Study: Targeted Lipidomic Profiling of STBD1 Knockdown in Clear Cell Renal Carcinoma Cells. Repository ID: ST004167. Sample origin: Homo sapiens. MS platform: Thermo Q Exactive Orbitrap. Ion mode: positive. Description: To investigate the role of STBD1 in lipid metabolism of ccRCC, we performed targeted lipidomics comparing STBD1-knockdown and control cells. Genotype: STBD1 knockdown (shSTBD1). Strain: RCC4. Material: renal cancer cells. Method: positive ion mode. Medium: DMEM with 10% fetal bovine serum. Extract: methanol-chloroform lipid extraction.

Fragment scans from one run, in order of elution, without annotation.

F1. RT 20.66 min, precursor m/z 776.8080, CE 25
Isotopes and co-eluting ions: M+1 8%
- > 40 %: 300.8958, 368.8820, 436.8686
- 10–40 %: 90.9769, 232.9076, 504.8552, 579.1635
- ≤ 10 %: 85.9652, 448.4138, 663.6447

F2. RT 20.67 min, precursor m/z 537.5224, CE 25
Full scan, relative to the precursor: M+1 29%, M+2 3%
- > 40 %: 537.5213
- 10–40 %: 123.0920, 207.1605, 208.1448, 225.1715, 313.3571, 323.3434, 463.4372
- ≤ 10 %: 194.1281, 519.5101

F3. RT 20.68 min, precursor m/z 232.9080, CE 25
- > 40 %: 164.9206

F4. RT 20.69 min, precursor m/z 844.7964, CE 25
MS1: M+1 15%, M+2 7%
- > 40 %: 300.8951, 368.8819, 436.8696, 504.8587, 579.1238
- 10–40 %: 90.9772, 226.9493, 443.4425, 504.7901

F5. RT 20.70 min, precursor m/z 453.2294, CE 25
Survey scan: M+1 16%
- > 40 %: 102.1283

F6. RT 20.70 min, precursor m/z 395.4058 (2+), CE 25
- > 40 %: 386.8921, 395.4056
- 10–40 %: 387.3943
- ≤ 10 %: 97.4835, 192.9566, 197.6798, 337.8514, 338.3526, 372.8786, 732.7452

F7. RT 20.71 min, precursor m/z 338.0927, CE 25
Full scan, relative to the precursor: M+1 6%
- > 40 %: 88.1127
- ≤ 10 %: 83.0860, 164.9506

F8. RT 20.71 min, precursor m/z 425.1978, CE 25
- > 40 %: 88.1128, 90.9772, 102.1281, 220.9351, 288.9223
- 10–40 %: 79.0205, 106.8655, 117.9018, 419.0518

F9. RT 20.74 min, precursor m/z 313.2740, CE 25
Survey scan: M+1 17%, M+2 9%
- > 40 %: 90.3753, 97.4791, 97.4844, 100.2978, 132.1746, 215.1662, 221.4377, 313.2728

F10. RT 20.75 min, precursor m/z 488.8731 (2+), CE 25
- > 40 %: 97.4802, 170.5049, 216.9232, 226.9518, 327.2516, 579.1767
- 10–40 %: 86.5036, 86.6520, 97.3430, 282.6347

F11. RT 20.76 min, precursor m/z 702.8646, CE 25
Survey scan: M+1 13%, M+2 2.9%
- > 40 %: 226.9516
- 10–40 %: 158.9650, 362.8656, 362.9279
- ≤ 10 %: 245.9750, 294.7753, 344.7670, 392.3356

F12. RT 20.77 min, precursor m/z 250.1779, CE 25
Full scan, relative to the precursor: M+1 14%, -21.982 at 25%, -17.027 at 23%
- > 40 %: 250.1793
- 10–40 %: 133.8382
- ≤ 10 %: 136.3364

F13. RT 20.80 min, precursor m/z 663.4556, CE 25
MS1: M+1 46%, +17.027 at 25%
- > 40 %: 495.2649, 551.3287
- 10–40 %: 105.0889, 226.9502, 439.2014, 607.3904

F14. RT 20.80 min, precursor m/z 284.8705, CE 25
- > 40 %: 164.9201
- 10–40 %: 239.0834, 284.8708
- ≤ 10 %: 106.0478, 154.0964, 161.1028

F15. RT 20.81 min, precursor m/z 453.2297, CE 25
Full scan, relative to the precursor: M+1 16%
- > 40 %: 102.1283
- ≤ 10 %: 103.9578, 309.2328, 316.8705

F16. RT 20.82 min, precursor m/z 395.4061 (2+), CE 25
- > 40 %: 386.8923, 395.4049
- 10–40 %: 387.3931
- ≤ 10 %: 97.4807, 107.7340, 107.8472, 198.2520, 221.9350, 337.8513, 348.1389

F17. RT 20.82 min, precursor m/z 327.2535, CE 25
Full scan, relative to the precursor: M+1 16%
- > 40 %: 81.0705, 109.1014, 127.1118, 327.2521
- 10–40 %: 89.0603, 111.1176, 200.2154, 234.1423, 266.8652

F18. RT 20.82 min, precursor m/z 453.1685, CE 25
- > 40 %: 102.1283
- ≤ 10 %: 188.8330, 255.8620, 316.8693, 453.1685

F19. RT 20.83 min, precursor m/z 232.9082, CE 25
- > 40 %: 164.9201

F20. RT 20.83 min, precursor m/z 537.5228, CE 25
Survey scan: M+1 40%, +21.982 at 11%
- > 40 %: 537.5205
- 10–40 %: 123.0923, 148.9361, 150.0364, 207.1604, 208.1428, 208.8230, 259.9616, 430.4420, 463.4393

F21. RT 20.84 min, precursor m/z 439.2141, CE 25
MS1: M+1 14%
- > 40 %: 102.1283
- 10–40 %: 88.1129
- ≤ 10 %: 97.4819, 121.3358, 138.6947, 198.3262

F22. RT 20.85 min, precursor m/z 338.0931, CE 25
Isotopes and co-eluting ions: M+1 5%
- > 40 %: 88.1128
- 10–40 %: 97.4841
- ≤ 10 %: 118.3640, 306.9361

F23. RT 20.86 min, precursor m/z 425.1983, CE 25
- > 40 %: 88.1127, 90.9774, 220.9352, 288.9236
- 10–40 %: 381.3931

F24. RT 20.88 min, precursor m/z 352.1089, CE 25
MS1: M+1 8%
- > 40 %: 102.1283
- ≤ 10 %: 125.1458, 195.2450

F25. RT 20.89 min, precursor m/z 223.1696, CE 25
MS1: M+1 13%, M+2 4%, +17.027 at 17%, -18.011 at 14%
- > 40 %: 164.9195, 223.1688
- 10–40 %: 121.1017, 124.8999, 135.0809, 177.1863

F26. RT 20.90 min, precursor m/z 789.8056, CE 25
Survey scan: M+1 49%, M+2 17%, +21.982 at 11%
- > 40 %: 789.8038
- 10–40 %: 207.1618, 565.6398, 715.7200
- ≤ 10 %: 123.0921, 208.1453, 225.1718, 510.8095, 522.6007, 548.6102

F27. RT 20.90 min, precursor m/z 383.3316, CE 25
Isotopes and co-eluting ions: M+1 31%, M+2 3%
- > 40 %: 383.3307
- ≤ 10 %: 84.5561, 124.2037, 145.6557, 168.9543, 262.6410

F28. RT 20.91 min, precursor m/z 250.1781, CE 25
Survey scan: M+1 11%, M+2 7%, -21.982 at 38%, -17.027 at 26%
- > 40 %: 250.1779
- 10–40 %: 97.4850, 160.7489
- ≤ 10 %: 92.8207, 97.4798, 241.9877

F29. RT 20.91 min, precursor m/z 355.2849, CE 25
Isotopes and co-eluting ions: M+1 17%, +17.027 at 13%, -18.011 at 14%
- > 40 %: 97.4818, 184.8462, 204.8619, 355.2862

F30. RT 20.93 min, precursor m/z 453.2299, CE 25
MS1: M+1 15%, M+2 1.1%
- > 40 %: 102.1283
- ≤ 10 %: 238.8020, 277.1133, 316.8689

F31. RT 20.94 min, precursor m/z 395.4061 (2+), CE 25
- > 40 %: 386.8912, 395.4054
- 10–40 %: 97.4803, 225.8652, 392.7264, 489.6783, 602.6476, 646.5646

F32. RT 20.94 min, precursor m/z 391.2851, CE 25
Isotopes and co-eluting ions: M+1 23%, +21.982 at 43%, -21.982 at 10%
- > 40 %: 149.0234, 254.8992
- 10–40 %: 121.2044

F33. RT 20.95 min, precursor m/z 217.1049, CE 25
- > 40 %: 217.1051
- 10–40 %: 80.9487, 90.9774
- ≤ 10 %: 93.0199

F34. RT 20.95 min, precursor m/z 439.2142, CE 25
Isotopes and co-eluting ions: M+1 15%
- > 40 %: 102.1283
- 10–40 %: 88.1128, 89.4117, 161.5329
- ≤ 10 %: 116.2257, 116.6650

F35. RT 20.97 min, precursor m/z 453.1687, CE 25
- > 40 %: 102.1283
- ≤ 10 %: 131.9922, 162.0500, 165.0601, 254.7236, 316.8722, 348.4090, 384.0707, 453.1692

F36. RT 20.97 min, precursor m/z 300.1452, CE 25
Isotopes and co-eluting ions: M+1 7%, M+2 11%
- > 40 %: 300.1444
- 10–40 %: 164.9199
- ≤ 10 %: 90.6506, 97.4840, 123.2530, 162.6420

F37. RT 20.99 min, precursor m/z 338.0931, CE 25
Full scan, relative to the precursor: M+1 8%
- > 40 %: 88.1128
- 10–40 %: 144.3045, 323.6340
- ≤ 10 %: 90.5812, 212.9976

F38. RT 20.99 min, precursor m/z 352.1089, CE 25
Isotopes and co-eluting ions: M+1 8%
- > 40 %: 102.1282
- ≤ 10 %: 94.0434, 130.9199

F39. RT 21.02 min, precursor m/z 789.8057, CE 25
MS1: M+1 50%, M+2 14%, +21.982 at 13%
- > 40 %: 789.8029
- 10–40 %: 207.1600, 208.1447, 565.6362
- ≤ 10 %: 123.0919, 225.1711, 337.2315, 487.8766, 595.1729, 715.7095

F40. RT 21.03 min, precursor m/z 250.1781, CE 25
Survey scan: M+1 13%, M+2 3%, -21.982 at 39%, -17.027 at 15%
- > 40 %: 250.1783
- ≤ 10 %: 101.0810, 167.1599, 200.8809, 232.1708, 239.8535, 241.9884

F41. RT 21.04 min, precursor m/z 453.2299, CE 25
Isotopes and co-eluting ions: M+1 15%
- > 40 %: 102.1282
- ≤ 10 %: 316.8716, 426.2042, 450.4232

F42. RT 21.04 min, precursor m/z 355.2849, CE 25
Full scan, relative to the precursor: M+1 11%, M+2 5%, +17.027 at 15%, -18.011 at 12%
- > 40 %: 81.7974, 88.0125, 97.4818, 108.3923, 123.2184, 265.0595, 291.7862, 301.6157

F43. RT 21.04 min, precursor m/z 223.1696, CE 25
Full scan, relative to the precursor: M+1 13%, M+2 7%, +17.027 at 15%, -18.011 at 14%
- > 40 %: 121.1011, 147.1165, 164.9186, 164.9313, 223.1689
- 10–40 %: 131.8819

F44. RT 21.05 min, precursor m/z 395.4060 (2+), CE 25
- > 40 %: 386.8920, 395.4054
- 10–40 %: 103.6187, 212.3027, 213.7591, 345.6107, 556.8442, 588.1238, 619.2693, 755.8618

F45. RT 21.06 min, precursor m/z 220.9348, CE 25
- > 40 %: 90.9773
- 10–40 %: 97.4825
- ≤ 10 %: 108.2886, 112.8138, 144.6660, 191.4030

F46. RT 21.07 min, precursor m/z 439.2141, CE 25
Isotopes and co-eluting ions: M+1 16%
- > 40 %: 88.1128, 102.1282
- ≤ 10 %: 217.2439, 388.4713

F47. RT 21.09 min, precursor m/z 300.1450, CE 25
- > 40 %: 300.1447
- ≤ 10 %: 84.9952, 113.1093, 116.0021, 128.8398, 265.9156

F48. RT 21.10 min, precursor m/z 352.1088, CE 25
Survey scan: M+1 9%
- > 40 %: 102.1283
- ≤ 10 %: 206.8656, 269.2075

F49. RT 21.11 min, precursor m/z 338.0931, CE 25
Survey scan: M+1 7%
- > 40 %: 88.1127
- 10–40 %: 123.9855, 221.2019

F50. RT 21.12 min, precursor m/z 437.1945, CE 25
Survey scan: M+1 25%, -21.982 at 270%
- > 40 %: 437.1924
- 10–40 %: 97.4819
- ≤ 10 %: 80.8481, 88.5492, 134.8365, 159.8708

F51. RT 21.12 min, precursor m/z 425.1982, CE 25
- > 40 %: 88.1128, 90.9773, 102.1285, 220.9360
- 10–40 %: 90.0319, 151.1797, 315.7165

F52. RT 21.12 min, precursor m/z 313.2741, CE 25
- > 40 %: 124.0996, 186.9108, 221.0497, 244.8704, 313.2726

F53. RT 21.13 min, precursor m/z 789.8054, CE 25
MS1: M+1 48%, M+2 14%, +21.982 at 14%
- > 40 %: 789.8026
- 10–40 %: 207.1603, 565.6358
- ≤ 10 %: 123.0917, 208.1450, 214.8942, 619.5229, 694.1010

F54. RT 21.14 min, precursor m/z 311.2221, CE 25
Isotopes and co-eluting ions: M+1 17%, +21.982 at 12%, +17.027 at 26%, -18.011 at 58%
- > 40 %: 76.8008, 97.4816, 101.0162, 101.3801, 129.8892, 137.4687, 187.4750, 203.4126

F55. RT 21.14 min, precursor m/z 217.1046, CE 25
- > 40 %: 217.1052
- 10–40 %: 80.9485
- ≤ 10 %: 90.9771, 91.1175, 100.1106, 143.0695, 158.8990

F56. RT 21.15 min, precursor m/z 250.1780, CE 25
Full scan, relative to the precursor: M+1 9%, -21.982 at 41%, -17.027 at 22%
- > 40 %: 250.1782
- ≤ 10 %: 85.9382, 90.9774, 164.9303, 241.9879

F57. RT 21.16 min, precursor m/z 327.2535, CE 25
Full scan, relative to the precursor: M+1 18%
- > 40 %: 89.0605, 109.1019, 127.1120, 327.2524
- 10–40 %: 79.0895, 83.0865, 105.0175, 140.0583, 167.8144, 183.8414

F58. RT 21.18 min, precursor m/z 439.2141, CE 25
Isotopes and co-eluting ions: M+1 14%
- > 40 %: 102.1282
- 10–40 %: 88.1128
- ≤ 10 %: 294.8844, 404.2572

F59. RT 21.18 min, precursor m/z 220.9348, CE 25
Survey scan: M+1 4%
- > 40 %: 90.9772
- ≤ 10 %: 141.1755, 178.0268

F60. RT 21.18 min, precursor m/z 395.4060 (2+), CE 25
- > 40 %: 97.4848, 386.8907, 395.4069
- 10–40 %: 143.1083, 280.5320, 329.2402, 387.3935, 431.4583, 548.1646, 648.0803

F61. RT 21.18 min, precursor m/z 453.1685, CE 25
- > 40 %: 102.1283
- ≤ 10 %: 85.8639, 129.8555, 174.1942, 316.8703, 453.1658

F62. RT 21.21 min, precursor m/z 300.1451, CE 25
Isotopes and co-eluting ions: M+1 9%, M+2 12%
- > 40 %: 300.1447
- ≤ 10 %: 83.0589, 93.0405, 97.4804, 115.6391

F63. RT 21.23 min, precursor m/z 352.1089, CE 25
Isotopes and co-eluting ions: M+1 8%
- > 40 %: 102.1282
- ≤ 10 %: 79.9372, 82.9692, 187.7918

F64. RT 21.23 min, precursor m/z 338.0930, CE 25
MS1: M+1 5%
- > 40 %: 88.1126
- ≤ 10 %: 109.1294, 293.3470

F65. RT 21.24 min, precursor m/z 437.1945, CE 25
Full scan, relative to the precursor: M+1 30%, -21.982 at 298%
- > 40 %: 437.1928
- 10–40 %: 97.4831
- ≤ 10 %: 98.4082, 104.0363, 230.3928

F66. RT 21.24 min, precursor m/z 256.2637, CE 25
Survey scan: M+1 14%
- > 40 %: 256.2631
- ≤ 10 %: 111.1375, 138.0156, 237.8111, 237.8356

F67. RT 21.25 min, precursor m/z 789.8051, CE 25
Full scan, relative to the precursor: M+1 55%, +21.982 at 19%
- > 40 %: 789.8035
- 10–40 %: 207.1610, 208.1440, 225.1713, 565.6398
- ≤ 10 %: 123.0922, 133.9789, 178.0645, 557.4398, 715.7082

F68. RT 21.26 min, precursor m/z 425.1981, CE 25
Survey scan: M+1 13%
- > 40 %: 88.1126, 220.9346
- 10–40 %: 90.9774, 102.0935, 126.9772, 140.8591, 262.8865, 268.9728, 288.9215, 411.3255

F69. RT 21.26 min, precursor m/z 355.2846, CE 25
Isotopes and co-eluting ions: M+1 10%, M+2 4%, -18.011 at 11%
- > 40 %: 80.1553, 97.4802, 97.4854, 108.3538, 136.4107, 137.0594, 141.6739, 142.6376, 144.9581, 355.2839

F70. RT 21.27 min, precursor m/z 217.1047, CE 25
- > 40 %: 80.9485, 217.1051
- 10–40 %: 90.9770
- ≤ 10 %: 143.0694

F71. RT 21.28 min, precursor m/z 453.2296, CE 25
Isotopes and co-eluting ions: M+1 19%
- > 40 %: 102.1283
- ≤ 10 %: 95.0862, 220.2246, 234.9614, 246.1338, 316.8701, 441.2021

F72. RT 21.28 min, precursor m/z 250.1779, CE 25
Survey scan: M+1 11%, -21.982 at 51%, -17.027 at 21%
- > 40 %: 250.1782
- 10–40 %: 250.1443, 250.2172
- ≤ 10 %: 250.1155, 250.2034

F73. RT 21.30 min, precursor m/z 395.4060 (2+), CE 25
- > 40 %: 386.8927, 395.4052
- 10–40 %: 77.6782, 78.8709, 81.2795, 125.8899, 358.3622, 531.3143, 690.9852, 779.5878

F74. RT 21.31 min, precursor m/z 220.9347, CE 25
- > 40 %: 90.9772
- ≤ 10 %: 171.2198, 203.1440

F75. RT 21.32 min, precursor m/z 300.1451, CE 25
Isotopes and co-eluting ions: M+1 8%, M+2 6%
- > 40 %: 300.1445
- ≤ 10 %: 89.9299, 177.1492, 216.2397, 265.9736, 266.7656

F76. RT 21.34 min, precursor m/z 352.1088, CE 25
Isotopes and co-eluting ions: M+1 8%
- > 40 %: 102.1283
- ≤ 10 %: 301.1787, 350.1178

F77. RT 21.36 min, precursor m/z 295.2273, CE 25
- > 40 %: 164.9197, 266.8926
- 10–40 %: 150.1626, 189.9598, 277.2159

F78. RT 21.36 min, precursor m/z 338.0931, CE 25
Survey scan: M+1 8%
- > 40 %: 88.1127
- 10–40 %: 97.4814
- ≤ 10 %: 123.2386, 243.7585

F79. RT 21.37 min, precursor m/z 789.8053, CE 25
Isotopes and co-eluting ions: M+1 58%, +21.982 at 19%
- > 40 %: 789.8033
- 10–40 %: 123.0918, 207.1607, 565.6360
- ≤ 10 %: 208.1444, 225.1704, 607.1896

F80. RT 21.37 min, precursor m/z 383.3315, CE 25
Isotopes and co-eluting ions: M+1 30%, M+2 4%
- > 40 %: 383.3303
- ≤ 10 %: 111.0584, 195.9272, 197.1667, 358.4203

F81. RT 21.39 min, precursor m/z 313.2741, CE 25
- > 40 %: 81.0707, 97.4820, 103.2441, 244.8704, 313.2729
- 10–40 %: 86.3566, 273.3869

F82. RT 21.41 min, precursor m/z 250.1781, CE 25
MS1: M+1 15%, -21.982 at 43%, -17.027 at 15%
- > 40 %: 250.1781
- 10–40 %: 164.9309
- ≤ 10 %: 150.1171, 241.9862

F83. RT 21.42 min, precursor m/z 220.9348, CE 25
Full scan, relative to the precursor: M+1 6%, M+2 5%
- > 40 %: 90.9773
- ≤ 10 %: 142.1108, 158.8345

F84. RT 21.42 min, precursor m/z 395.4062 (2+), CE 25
- > 40 %: 97.4844, 386.8924, 395.4063
- 10–40 %: 81.3494, 142.1062, 203.5212, 206.7270, 219.1542, 729.9151

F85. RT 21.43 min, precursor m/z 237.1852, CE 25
- > 40 %: 237.1853
- 10–40 %: 218.8738

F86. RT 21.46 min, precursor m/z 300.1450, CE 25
- > 40 %: 300.1450
- ≤ 10 %: 95.0230, 198.1524, 218.7604, 257.8888

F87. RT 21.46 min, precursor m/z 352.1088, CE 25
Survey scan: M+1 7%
- > 40 %: 102.1282
- ≤ 10 %: 75.9173, 98.1048, 204.1285, 262.9806

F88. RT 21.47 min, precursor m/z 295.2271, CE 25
- > 40 %: 127.9706, 164.9202, 173.1651, 266.8936, 277.2167, 295.2285
- 10–40 %: 264.8705

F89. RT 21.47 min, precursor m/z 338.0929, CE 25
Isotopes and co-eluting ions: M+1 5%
- > 40 %: 88.1127
- 10–40 %: 77.4608, 128.9108, 151.7116, 175.5831, 323.8254

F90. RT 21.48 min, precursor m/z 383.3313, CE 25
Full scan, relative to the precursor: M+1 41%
- > 40 %: 383.3317
- 10–40 %: 97.4814
- ≤ 10 %: 81.0703, 142.4228, 143.6116, 144.5088

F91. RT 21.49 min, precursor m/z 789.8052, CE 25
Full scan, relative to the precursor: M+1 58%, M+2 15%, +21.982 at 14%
- > 40 %: 789.8049
- 10–40 %: 565.6346, 715.7206
- ≤ 10 %: 123.0920, 207.1612, 208.1455, 225.1704, 389.1720, 486.3853, 560.3138

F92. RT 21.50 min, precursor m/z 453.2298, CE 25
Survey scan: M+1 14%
- > 40 %: 102.1283
- ≤ 10 %: 108.9934, 155.8660, 303.7067, 316.8695, 342.7976

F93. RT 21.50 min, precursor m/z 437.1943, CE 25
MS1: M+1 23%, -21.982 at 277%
- > 40 %: 437.1925
- ≤ 10 %: 179.8569, 223.8701, 384.7073, 385.9984, 386.7790

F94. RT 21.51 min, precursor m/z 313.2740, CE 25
- > 40 %: 81.7704, 91.2495, 97.4809, 97.4867, 123.1415, 313.2731

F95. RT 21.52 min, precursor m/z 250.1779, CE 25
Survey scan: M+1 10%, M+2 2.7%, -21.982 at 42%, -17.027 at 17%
- > 40 %: 250.1782
- ≤ 10 %: 164.9302, 232.1332, 232.1721

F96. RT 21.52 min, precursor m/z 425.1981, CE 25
- > 40 %: 88.1127, 90.9767, 125.9327, 152.8924, 220.9352
- 10–40 %: 140.1705, 275.7723

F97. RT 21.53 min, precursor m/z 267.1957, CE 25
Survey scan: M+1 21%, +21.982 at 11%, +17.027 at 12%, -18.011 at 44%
- > 40 %: 81.0706, 249.1853, 267.1950
- 10–40 %: 95.0863, 152.1927, 164.9314, 172.8419, 246.1380

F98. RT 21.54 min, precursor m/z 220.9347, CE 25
- > 40 %: 90.9773
- 10–40 %: 97.4847
- ≤ 10 %: 79.4450, 84.8645, 90.6810, 97.2185, 97.4793, 180.4962

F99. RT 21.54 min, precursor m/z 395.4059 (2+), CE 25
- > 40 %: 97.4804, 386.8913, 395.4052
- 10–40 %: 105.4836, 138.4007, 228.7794, 284.6104, 387.3945, 742.8280

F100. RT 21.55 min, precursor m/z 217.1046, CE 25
- > 40 %: 217.1050
- 10–40 %: 80.9484
- ≤ 10 %: 155.0702

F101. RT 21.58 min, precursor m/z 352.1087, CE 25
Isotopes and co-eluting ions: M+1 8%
- > 40 %: 102.1283
- ≤ 10 %: 97.4840, 126.3903, 128.7711, 245.5318, 250.3783, 274.4953

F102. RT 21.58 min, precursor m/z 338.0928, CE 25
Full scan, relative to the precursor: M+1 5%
- > 40 %: 88.1128
- 10–40 %: 113.9845, 125.0993, 236.1898

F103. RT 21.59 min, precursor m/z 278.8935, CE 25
- > 40 %: 80.9487
- 10–40 %: 119.0845, 121.1013, 138.8223, 147.1154, 261.2240

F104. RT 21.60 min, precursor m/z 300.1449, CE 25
- > 40 %: 300.1444
- 10–40 %: 97.4829
- ≤ 10 %: 100.8428

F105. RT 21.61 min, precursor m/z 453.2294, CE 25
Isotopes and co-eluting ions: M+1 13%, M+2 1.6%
- > 40 %: 102.1283
- ≤ 10 %: 78.0571, 109.8859, 240.2436, 316.8708, 357.8873, 370.3970

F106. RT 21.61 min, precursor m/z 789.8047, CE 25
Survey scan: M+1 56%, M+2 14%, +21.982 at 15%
- > 40 %: 789.8052
- 10–40 %: 207.1605, 565.6368
- ≤ 10 %: 208.1449, 225.1720, 560.3009, 713.8524, 715.7202

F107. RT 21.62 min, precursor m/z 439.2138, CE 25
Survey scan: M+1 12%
- > 40 %: 102.1283
- 10–40 %: 88.1128
- ≤ 10 %: 80.9051, 128.1433

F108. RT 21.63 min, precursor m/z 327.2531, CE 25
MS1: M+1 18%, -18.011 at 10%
- > 40 %: 89.0606, 95.0863, 109.1018, 164.9312, 327.2526
- 10–40 %: 97.1022, 133.0862, 163.9684, 203.9977, 213.1828

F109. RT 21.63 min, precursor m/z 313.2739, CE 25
- > 40 %: 186.9119, 244.8705, 271.2293, 279.8100, 297.7731, 313.2698

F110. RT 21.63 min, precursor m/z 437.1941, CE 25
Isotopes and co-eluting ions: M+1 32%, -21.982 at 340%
- > 40 %: 437.1926
- 10–40 %: 191.0115
- ≤ 10 %: 163.0107, 424.0663

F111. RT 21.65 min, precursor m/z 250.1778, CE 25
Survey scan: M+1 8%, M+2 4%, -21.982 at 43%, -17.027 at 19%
- > 40 %: 250.1782
- ≤ 10 %: 189.0646, 190.2170

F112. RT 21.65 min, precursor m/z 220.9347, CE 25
- > 40 %: 90.9773
- ≤ 10 %: 90.1049, 141.9678

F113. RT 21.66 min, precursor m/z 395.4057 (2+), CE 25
- > 40 %: 386.8937, 395.4074
- 10–40 %: 81.7851, 96.5552, 97.4796, 97.4846, 132.9946, 149.9809, 338.0243, 703.6175

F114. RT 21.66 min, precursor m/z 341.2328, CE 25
- > 40 %: 76.3122, 94.8645, 203.2675

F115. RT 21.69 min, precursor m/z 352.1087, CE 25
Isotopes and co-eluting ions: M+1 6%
- > 40 %: 102.1283
- ≤ 10 %: 97.4827, 98.2704, 232.3794, 240.5432, 348.2898

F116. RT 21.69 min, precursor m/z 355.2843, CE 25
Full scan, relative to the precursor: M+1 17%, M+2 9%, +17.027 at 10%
- > 40 %: 123.2232, 128.5355, 177.6187, 332.9159, 341.0464, 355.2831

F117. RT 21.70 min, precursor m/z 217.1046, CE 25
- > 40 %: 217.1049
- 10–40 %: 80.9486
- ≤ 10 %: 90.9772, 105.8710, 111.0443, 173.0814

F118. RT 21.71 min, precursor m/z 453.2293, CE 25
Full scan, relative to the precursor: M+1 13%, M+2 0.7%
- > 40 %: 102.1282
- ≤ 10 %: 233.2593, 245.8314, 281.6933, 316.8686, 413.6551, 427.1990, 434.0902
